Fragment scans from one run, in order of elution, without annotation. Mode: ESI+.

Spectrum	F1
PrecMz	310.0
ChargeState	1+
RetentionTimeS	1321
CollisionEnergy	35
149.9=581
216.0=865
252.9=328
256.7=833
264.8=999
271.7=708
281.8=871
288.9=717

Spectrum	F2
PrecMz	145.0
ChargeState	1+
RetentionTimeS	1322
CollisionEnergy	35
144.5=999

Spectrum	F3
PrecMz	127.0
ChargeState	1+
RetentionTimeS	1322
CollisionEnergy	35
124.9=1
126.6=999

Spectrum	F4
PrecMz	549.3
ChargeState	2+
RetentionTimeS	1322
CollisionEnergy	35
294.6=112
324.5=43
456.3=399
458.7=52
461.9=999
486.5=49
618.2=281
623.3=74
623.9=247
917.6=137

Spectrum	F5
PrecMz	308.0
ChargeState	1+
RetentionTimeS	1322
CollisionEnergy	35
138.8=477
219.9=563
254.9=513
277.9=326
279.7=999
298.3=974

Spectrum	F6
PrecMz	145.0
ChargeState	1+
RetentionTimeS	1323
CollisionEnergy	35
133.8=1
144.6=999

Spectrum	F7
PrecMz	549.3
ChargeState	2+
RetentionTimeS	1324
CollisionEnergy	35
294.6=118
456.3=374
461.9=999
486.3=58
617.6=65
618.4=208
623.3=95
624.0=271
755.4=48
917.7=136

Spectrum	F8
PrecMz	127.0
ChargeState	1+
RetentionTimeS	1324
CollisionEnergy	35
126.6=999

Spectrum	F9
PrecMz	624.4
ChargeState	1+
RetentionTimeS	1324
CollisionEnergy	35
434.9=30
436.0=38
543.5=37
605.9=999
607.0=565

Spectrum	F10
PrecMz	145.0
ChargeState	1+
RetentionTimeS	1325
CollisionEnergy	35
144.6=999

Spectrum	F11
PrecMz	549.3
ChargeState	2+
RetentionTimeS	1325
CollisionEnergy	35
294.6=126
456.3=394
458.9=40
461.9=999
463.0=69
486.3=67
618.2=281
623.9=323
625.1=40
917.6=152

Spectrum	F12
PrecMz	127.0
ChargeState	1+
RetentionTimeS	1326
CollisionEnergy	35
126.6=999

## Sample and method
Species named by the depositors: Solanum lycopersicum
MS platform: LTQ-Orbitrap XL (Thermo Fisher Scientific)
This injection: cultivar: Micro-Tom; tissue: fruit; ecotype: Micro-Tom; organism: Solanum lycopersicum; dev stage: stage 4 fruit
Dataset: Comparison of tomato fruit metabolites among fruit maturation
